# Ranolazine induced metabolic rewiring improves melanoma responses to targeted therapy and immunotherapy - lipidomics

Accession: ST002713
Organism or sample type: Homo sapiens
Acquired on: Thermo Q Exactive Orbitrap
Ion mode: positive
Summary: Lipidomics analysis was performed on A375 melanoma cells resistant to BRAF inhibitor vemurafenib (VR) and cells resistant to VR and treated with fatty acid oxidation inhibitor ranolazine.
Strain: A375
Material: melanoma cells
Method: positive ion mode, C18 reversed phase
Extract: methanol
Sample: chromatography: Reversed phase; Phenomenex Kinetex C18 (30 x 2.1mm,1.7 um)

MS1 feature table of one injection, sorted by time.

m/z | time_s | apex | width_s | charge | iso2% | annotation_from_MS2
746.5953 | 131 | 4.1e5 | 5 | - | - |
586.3746 | 131 | 3.9e5 | 5 | - | - |
134.4869 | 131 | 3.7e5 | 4 | - | - |
394.2226 | 131 | 3.6e5 | 39 | 1 | - |
221.2225 | 131 | 3.5e5 | 16 | - | - |
782.6666 | 132 | 7.2e5 | 14 | - | - |
149.0234 | 137 | 8.8e6 | 4 | 1 | - |
884.5434 | 137 | 6.3e5 | 5 | - | - |
391.2842 | 139 | 3.1e7 | 5 | 1 | 4 |
413.2663 | 139 | 6.1e6 | 5 | 1 | - |
449.3376 | 139 | 5.4e6 | 5 | 1 | 5 |
279.1592 | 139 | 4.2e6 | 6 | 1 | - |
209.0810 | 139 | 2.8e6 | 5 | 1 | - |
191.0704 | 139 | 2.4e6 | 5 | 1 | - | C11H11O3+
478.3895 | 139 | 2.2e6 | 6 | 1 | - |
167.0340 | 139 | 1.5e6 | 5 | - | - |
429.2403 | 139 | 1.0e6 | 5 | 1 | 10 |
385.2741 | 139 | 6.3e5 | 10 | - | - |
436.3422 | 139 | 5.1e5 | 5 | - | - | C26H46NO4+
464.3737 | 139 | 4.0e5 | 5 | - | - |
771.5745 | 139 | 3.8e5 | 5 | - | - |
492.4052 | 139 | 3.3e5 | 13 | - | - |
371.3159 | 140 | 4.2e6 | 5 | 1 | 3 | Di(2-ethylhexyl) adipate, C22H42O4 [M+H]+
259.1906 | 140 | 4.3e5 | 6 | - | - |
388.3422 | 140 | 3.5e5 | 5 | - | - | C22H46NO4+
655.4318 | 142 | 5.5e7 | 5 | 1 | 10 |
614.4055 | 142 | 1.8e7 | 5 | 1 | 9 |
684.4835 | 142 | 2.4e6 | 5 | 1 | 10 |
597.3791 | 142 | 1.8e6 | 5 | 1 | 9 | C36H53O7+
619.3612 | 142 | 7.5e5 | 5 | 1 | 13 |
670.4686 | 142 | 4.9e5 | 8 | 1 | - |
714.4949 | 142 | 4.6e5 | 9 | 1 | - |
628.4225 | 142 | 4.2e5 | 4 | 1 | - |
491.3368 | 142 | 4.1e5 | 11 | - | - |
635.3349 | 142 | 3.7e5 | 6 | - | - |
698.5002 | 142 | 3.3e5 | 4 | - | - |
734.4971 | 144 | 3.5e5 | 5 | 1 | - | PS 32:1, C38H72NO10P [M+H]+
338.3419 | 145 | 3.2e6 | 5 | 1 | - | FA 22:1 amide, C22H43NO [M+H]+
409.3291 | 145 | 1.7e6 | 5 | - | - |
760.5129 | 146 | 6.4e5 | 6 | 1 | - | PS 34:2, C40H74NO10P [M+H]+
599.5039 | 146 | 5.2e5 | 5 | - | - |
549.4881 | 146 | 4.6e5 | 8 | 1 | - |
876.5599 | 146 | 4.2e5 | 5 | - | - |
834.5284 | 146 | 3.9e5 | 5 | 1 | - |
625.5195 | 148 | 2.1e6 | 6 | 1 | - |
902.5756 | 148 | 1.9e6 | 6 | 1 | - |
885.5489 | 148 | 7.3e5 | 6 | 1 | - | C47H81O13P [M+H]+
575.5038 | 148 | 6.1e5 | 8 | 1 | - |
907.5310 | 148 | 3.8e5 | 5 | - | - |
717.5543 | 149 | 6.4e5 | 5 | 1 | - |
601.5196 | 149 | 4.9e5 | 6 | 1 | - |
786.5282 | 149 | 4.4e5 | 5 | 1 | - | PS 36:3, C42H76NO10P [M+H]+
810.5279 | 149 | 3.3e5 | 9 | 1 | - |
132.1385 | 150 | 7.5e6 | 74 | 1 | - |
613.5195 | 150 | 4.5e5 | 5 | - | - |
774.5284 | 150 | 3.5e5 | 5 | - | - | PS 35:2, C41H76NO10P [M+H]+
675.5438 | 151 | 7.2e6 | 5 | 1 | 10 | SM 32:1;O2, C37H75N2O6P [M+H]+
762.5279 | 151 | 5.3e6 | 5 | 1 | - |
678.5071 | 151 | 3.7e6 | 6 | 1 | 9 | PC 28:0, C36H72NO8P [M+H]+
146.1541 | 151 | 8.1e5 | 70 | - | - | C8H20NO+
702.5078 | 151 | 5.9e5 | 8 | - | - | PC 30:2, C38H72NO8P [M+H]+
752.5210 | 151 | 5.1e5 | 13 | 1 | - | C42H75NO8P+
928.5908 | 151 | 3.6e5 | 8 | 1 | - |
683.4631 | 153 | 5.0e7 | 5 | 1 | 11 |
642.4366 | 153 | 1.4e7 | 6 | 1 | 10 |
701.5591 | 153 | 1.3e7 | 6 | 1 | - | SM 34:2;O2, C39H77N2O6P [M+H]+
627.5349 | 153 | 1.2e7 | 5 | 1 | - |
577.5192 | 153 | 4.1e6 | 6 | 1 | 9 |
788.5435 | 153 | 3.6e6 | 6 | 1 | - |
712.5143 | 153 | 2.7e6 | 5 | 1 | - |
836.5436 | 153 | 2.1e6 | 6 | 1 | - |
766.5603 | 153 | 2.1e6 | 5 | 1 | - |
742.5254 | 153 | 1.3e6 | 4 | - | - |
625.4103 | 153 | 1.2e6 | 5 | 1 | - |
749.5308 | 153 | 7.7e5 | 4 | 1 | - |
698.4996 | 153 | 5.6e5 | 5 | 1 | - |
880.5906 | 153 | 5.6e5 | 6 | - | - |
670.4694 | 153 | 5.0e5 | 5 | 1 | - |
863.5637 | 153 | 4.1e5 | 5 | 1 | - |
651.5350 | 153 | 3.9e5 | 8 | 1 | - |
904.5907 | 154 | 1.1e7 | 5 | 1 | 18 |
704.5225 | 154 | 8.9e6 | 6 | 1 | - |
887.5641 | 154 | 4.5e6 | 5 | 1 | 18 |
778.5376 | 154 | 1.8e6 | 6 | 1 | - |
728.5223 | 154 | 1.8e6 | 14 | 1 | - | PC 32:3, C40H74NO8P [M+H]+
603.5349 | 154 | 1.5e6 | 8 | 1 | - | C39H72O5 [M+H-H2O]+
653.5505 | 154 | 8.8e5 | 6 | 1 | - |
930.6058 | 154 | 7.5e5 | 6 | 1 | - | PI 40:5, C49H85O13P [M+NH4]+
909.5467 | 154 | 6.0e5 | 6 | 1 | 29 |
812.5429 | 154 | 5.2e5 | 13 | 1 | - |
689.5593 | 155 | 7.3e6 | 5 | 1 | 9 |
838.5587 | 155 | 4.3e6 | 5 | 1 | - |
754.5374 | 155 | 3.0e6 | 14 | 1 | - |
776.5442 | 155 | 1.6e6 | 5 | 1 | - | PS 35:1, C41H78NO10P [M+H]+
762.5752 | 155 | 6.4e5 | 14 | 1 | - |
792.5761 | 155 | 5.0e5 | 4 | - | - |
716.5235 | 155 | 4.1e5 | 8 | - | - | C39H75NO8P+
692.5225 | 156 | 2.2e6 | 5 | 1 | - | PC 29:0, C37H74NO8P [M+H]+
804.5530 | 156 | 2.2e6 | 6 | 1 | - | PC 38:7, C46H78NO8P [M+H]+
814.5592 | 156 | 1.6e6 | 5 | 1 | - |
